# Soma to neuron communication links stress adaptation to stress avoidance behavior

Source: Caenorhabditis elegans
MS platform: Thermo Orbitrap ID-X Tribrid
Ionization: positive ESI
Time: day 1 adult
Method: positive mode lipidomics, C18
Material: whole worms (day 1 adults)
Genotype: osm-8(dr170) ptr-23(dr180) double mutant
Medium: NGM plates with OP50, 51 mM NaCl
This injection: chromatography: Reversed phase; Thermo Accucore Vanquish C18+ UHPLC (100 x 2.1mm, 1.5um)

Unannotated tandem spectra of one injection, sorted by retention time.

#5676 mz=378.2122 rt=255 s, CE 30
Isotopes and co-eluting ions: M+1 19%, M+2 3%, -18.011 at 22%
M/Z;int
184.0735;100
99.0441;66
97.0648;49
101.0598;41
113.0595;37
95.0854;30
123.0803;30
286.1752;29

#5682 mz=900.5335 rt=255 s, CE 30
M/Z;int
184.0731;100
864.5602;7
717.4708;4
166.1594;4
185.0775;3

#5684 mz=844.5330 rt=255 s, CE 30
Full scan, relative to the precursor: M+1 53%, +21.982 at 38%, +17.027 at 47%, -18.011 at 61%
M/Z;int
184.0732;100
185.0770;5

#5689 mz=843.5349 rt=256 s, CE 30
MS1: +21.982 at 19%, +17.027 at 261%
M/Z;int
184.0731;100
185.0766;9

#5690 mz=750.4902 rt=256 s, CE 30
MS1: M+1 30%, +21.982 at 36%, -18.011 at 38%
M/Z;int
184.0730;100
732.4696;6
123.1175;5
84.0809;5
185.0779;5
166.1591;4
416.5007;4

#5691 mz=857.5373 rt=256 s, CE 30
M/Z;int
184.0731;100
185.0765;6

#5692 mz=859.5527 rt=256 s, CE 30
M/Z;int
184.0731;100
185.0766;9

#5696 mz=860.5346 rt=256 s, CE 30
M/Z;int
184.0731;100
185.0766;12

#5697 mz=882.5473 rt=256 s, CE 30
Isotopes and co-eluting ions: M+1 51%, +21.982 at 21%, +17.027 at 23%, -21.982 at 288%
M/Z;int
184.0731;100
699.4640;9
882.5594;5
146.9821;4

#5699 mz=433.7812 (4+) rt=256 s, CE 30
M/Z;int
284.6841;100
202.1066;79
334.7300;62
341.1907;56
374.5477;56
1441.6705;54
977.0770;54
380.5049;53

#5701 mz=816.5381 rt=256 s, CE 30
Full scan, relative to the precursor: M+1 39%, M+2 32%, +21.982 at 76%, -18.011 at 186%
M/Z;int
184.0731;100
185.0765;10
86.0961;6

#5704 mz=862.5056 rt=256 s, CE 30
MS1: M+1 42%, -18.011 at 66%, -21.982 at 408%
M/Z;int
184.0731;100
679.4485;10
185.0766;7
803.4402;3

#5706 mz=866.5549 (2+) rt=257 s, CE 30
M/Z;int
866.5553;100
184.0731;38
216.1227;35
184.1693;34
202.1071;15
285.1809;15
298.2010;14
166.1587;13
759.4951;12
617.9056;11
658.9449;11
759.9958;10
715.9606;10
1434.9100;10
1151.7323;9
517.3554;8
499.3010;8
385.2695;8
716.4625;8
674.9218;7
485.2852;7
1435.9032;7

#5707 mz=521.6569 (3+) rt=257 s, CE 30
M/Z;int
216.1227;100
284.6827;46
391.7428;44
521.6589;44
202.1069;42
450.2851;40
450.6169;35
699.4045;31
285.1835;29
485.2847;26
633.3832;25
392.2469;24
284.1862;17
633.8900;14
700.4111;13
450.9541;12
291.1942;12
526.3276;11
298.2013;10
245.1493;8
499.3045;8
378.9128;8

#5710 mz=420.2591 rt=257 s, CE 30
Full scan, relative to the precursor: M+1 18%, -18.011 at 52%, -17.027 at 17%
M/Z;int
97.0648;100
166.8110;82
184.0727;82
165.1644;76
99.0433;72
123.0801;66

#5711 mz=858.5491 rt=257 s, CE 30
M/Z;int
184.0732;100

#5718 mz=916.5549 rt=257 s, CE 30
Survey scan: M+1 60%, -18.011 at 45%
M/Z;int
184.0732;100
598.3013;5
202.1082;5
123.1165;4
618.3943;3

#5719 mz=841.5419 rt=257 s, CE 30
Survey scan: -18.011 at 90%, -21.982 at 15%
M/Z;int
184.0732;100
185.0763;10

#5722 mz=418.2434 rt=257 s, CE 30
M/Z;int
88.1120;100
59.0606;40
218.1821;36

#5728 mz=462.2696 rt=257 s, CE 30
M/Z;int
88.1120;100
102.1278;72
184.0720;67
67.9224;57

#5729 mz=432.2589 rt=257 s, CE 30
M/Z;int
88.1123;100
59.0607;47
276.8051;42
119.0851;41
97.0655;40
83.0134;39
378.4655;35

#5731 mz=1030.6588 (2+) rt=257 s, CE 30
M/Z;int
1030.6573;100
216.1230;28
285.1816;12
202.1080;10
166.1590;10
385.2722;9
184.1701;8
298.2003;8
302.1995;7
284.1854;6
838.5295;6
1763.1512;6
781.5067;5
1877.1514;5
1592.9924;5
737.9747;5
1479.9189;5
923.5851;5
696.9311;4
822.5473;4
260.1504;4
485.2866;4

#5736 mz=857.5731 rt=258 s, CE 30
M/Z;int
184.0732;100
185.0764;7

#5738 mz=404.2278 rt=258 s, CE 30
M/Z;int
88.1121;100
59.0603;34
78.0582;30
330.6733;28

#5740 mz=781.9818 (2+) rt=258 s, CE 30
M/Z;int
216.1228;100
781.9820;91
298.2011;42
674.9220;34
184.0732;30
202.1073;30
533.3322;27
285.1814;25
1265.7626;25
675.4229;24
574.3717;22
391.7433;21
982.5840;20
499.3022;19
166.1589;18
485.2849;17
284.6832;16
1266.7642;15
533.8345;14
581.3796;14
432.7821;14
325.7220;14

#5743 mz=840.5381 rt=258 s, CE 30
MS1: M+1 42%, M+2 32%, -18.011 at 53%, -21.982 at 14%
M/Z;int
184.0731;100

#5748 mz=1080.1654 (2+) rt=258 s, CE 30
M/Z;int
1080.1753;100
184.1697;59
216.1228;58
285.1809;34
202.1066;30
166.1582;26
298.2006;16
1977.1202;14
567.3674;12
385.2695;11
284.1869;11
367.2591;11
1694.0137;11
1692.9728;10
973.6172;10
429.2247;9
930.0682;9
832.0060;9
1862.1384;9
499.3064;8
485.2846;8
302.1945;8

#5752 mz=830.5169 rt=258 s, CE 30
M/Z;int
184.0732;100

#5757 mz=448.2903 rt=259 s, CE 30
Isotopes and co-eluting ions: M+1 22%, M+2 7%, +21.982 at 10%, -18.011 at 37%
M/Z;int
88.1121;100
115.0762;29
344.6558;27
91.0771;27
398.2855;24

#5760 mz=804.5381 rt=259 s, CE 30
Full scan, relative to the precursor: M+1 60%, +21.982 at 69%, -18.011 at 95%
M/Z;int
184.0731;100
185.0773;4

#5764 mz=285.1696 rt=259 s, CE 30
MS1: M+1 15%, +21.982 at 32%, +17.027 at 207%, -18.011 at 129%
M/Z;int
169.0853;100

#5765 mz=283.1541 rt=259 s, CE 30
M/Z;int
131.8811;100
261.1116;94
161.0659;91
163.1925;91

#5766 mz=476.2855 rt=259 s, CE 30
M/Z;int
88.1122;100
70.1355;71
78.6673;64
266.2873;63
302.7624;61
84.5861;60
102.2873;58
54.4297;55

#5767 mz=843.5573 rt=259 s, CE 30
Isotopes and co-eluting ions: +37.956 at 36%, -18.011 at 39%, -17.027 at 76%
M/Z;int
184.0732;100
185.0767;9

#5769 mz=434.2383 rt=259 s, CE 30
M/Z;int
88.1123;100
59.0605;56
362.7973;49
123.1164;49
351.7809;47

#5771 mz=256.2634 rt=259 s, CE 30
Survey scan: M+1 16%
M/Z;int
256.2638;100
111.0444;14
111.0808;13
220.1454;8

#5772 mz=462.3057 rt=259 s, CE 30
M/Z;int
88.1120;100
59.0602;79
283.1752;56
246.2028;56
123.0796;55
251.7607;50

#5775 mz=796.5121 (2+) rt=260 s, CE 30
M/Z;int
184.0732;100
778.5208;8
779.0182;6
796.5133;6

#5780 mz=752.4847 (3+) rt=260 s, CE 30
M/Z;int
184.0732;100
752.4842;89
216.1227;35
202.1070;26
312.7138;22
341.2467;11
166.1592;11
285.1829;10
284.1853;9
423.3222;9
485.2849;9
541.3487;8
768.4713;8
680.7805;7
979.6339;7
313.2157;7
1107.7040;6
681.1158;6
979.1381;6
568.3613;6
1265.7682;6
595.8796;5

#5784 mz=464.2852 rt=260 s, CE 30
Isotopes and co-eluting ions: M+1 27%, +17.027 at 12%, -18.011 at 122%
M/Z;int
285.4928;100
88.1120;98
327.2142;90
105.6723;90
121.4281;88
68.5076;86
83.6316;85
354.8904;84

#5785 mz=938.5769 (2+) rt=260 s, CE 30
M/Z;int
938.5749;100
184.0736;87
246.1338;48
216.1237;48
202.1075;40
328.2119;31
285.1818;29
166.1593;27
298.1989;18
533.3412;17
467.3123;17
689.9352;17
485.2855;16
581.3810;15
284.1880;15
1411.3984;14
817.5106;14
574.3825;12

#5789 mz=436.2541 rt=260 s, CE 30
M/Z;int
99.0434;100
97.0643;90
224.1034;80
363.3176;75

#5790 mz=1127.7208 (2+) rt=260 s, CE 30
M/Z;int
1127.7291;100
166.1587;46
216.1229;33
298.2022;31
202.1075;28
423.3209;24
706.5027;22
285.1805;20
1129.2260;17
367.2595;17
284.1855;17
341.2425;16
485.2851;16
581.3788;16
999.6440;15
768.4675;15
1549.9351;13
499.3023;13
1958.2386;13
541.3478;12
1062.2020;12
824.5244;12

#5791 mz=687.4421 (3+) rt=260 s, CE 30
M/Z;int
687.4407;100
184.0733;87
216.1233;29
202.1074;18
616.4103;12
285.1825;11
615.7433;11
485.2898;10
555.3511;10
284.1860;9
881.5721;9
184.1695;9
546.4305;8
476.8266;8
233.4003;8
1209.0980;8
246.1321;7
1355.1617;7
524.9470;7
186.9305;7
195.3534;7

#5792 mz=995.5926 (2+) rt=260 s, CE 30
M/Z;int
216.1228;100
995.5920;57
298.2013;39
285.1817;27
202.1077;24
166.1588;20
1692.9801;18
499.3019;18
888.5286;15
1694.0120;14
284.1855;11
391.7451;10
1695.0055;10
217.1262;10
581.3802;10
605.3550;9
889.5425;9
159.0652;9
889.0298;9
1409.8258;9
629.3309;9
367.2590;9

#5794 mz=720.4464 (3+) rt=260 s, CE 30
M/Z;int
184.0729;100
720.4487;48
202.1083;22
216.1236;18
285.1807;14
284.6835;11
485.2855;11
476.3230;11
184.1695;11
649.0740;10
325.7234;10
284.1838;9
649.4086;9
166.1582;9
517.3599;7
185.0748;7
605.3461;7
249.4287;6
358.4462;6

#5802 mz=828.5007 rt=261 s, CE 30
M/Z;int
184.0732;100

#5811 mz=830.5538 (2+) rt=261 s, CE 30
M/Z;int
184.0732;100
830.5532;8

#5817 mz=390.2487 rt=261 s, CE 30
M/Z;int
149.0233;100
184.0742;78
88.1115;49
320.6666;35
72.0984;34
169.0870;32
74.0960;30
284.7518;28

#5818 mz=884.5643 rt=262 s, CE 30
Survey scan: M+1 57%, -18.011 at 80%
M/Z;int
184.0732;100
701.4738;5
838.5234;4

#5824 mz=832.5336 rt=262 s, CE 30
M/Z;int
184.0732;100
185.0768;5

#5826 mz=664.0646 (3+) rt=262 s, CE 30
M/Z;int
184.0731;100
216.1225;28
664.0722;11
593.0323;11
202.1072;11
285.1836;7
592.6891;6
498.6366;6
325.7221;6
552.3337;6
485.2844;5
843.4567;5
629.3290;5
159.0653;5
593.3594;5
533.3370;5
846.9968;4
463.7701;4
1605.5170;4
495.2699;4
391.7419;4
217.1243;4

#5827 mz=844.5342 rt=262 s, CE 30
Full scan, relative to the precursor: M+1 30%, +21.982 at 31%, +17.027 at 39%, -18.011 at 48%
M/Z;int
184.0732;100
185.0773;4

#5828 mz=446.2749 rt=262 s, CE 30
M/Z;int
88.1121;100
280.6893;45
105.0744;40
304.3586;36

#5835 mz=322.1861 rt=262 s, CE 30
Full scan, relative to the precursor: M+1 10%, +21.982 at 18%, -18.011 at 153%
M/Z;int
99.0442;100
83.3421;89
98.0506;88
64.7747;81
97.7318;73
54.5955;71

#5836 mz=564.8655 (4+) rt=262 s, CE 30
M/Z;int
173.0812;100
564.8685;76
511.3351;63
284.6807;50
510.8354;50
312.7140;48
202.1083;43
216.1224;40
221.6865;38
391.7402;38
696.4500;36
184.0724;36
1176.7413;35
633.9022;34
285.1866;33
887.9507;31

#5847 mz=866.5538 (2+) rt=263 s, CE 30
M/Z;int
184.0731;100
866.5488;13
683.4603;10
807.4576;6

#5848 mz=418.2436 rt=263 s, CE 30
M/Z;int
74.0961;100
88.1127;99
113.0607;98
397.0412;93
95.0859;88
165.8416;72
76.9897;66

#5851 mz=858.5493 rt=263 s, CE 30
M/Z;int
184.0731;100

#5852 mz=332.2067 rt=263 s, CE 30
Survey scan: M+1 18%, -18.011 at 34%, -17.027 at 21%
M/Z;int
169.0865;100
246.6647;79
51.2778;77
52.7309;71
56.5123;66

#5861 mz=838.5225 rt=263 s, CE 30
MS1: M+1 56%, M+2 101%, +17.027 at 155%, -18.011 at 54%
M/Z;int
184.0731;100
185.0768;6
655.4395;5
838.5237;3

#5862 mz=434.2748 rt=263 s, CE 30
M/Z;int
88.1119;100
80.3284;72
160.1740;71
68.2656;70

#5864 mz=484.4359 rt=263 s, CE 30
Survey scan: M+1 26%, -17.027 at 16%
M/Z;int
484.4341;100
384.3458;55
58.5716;27
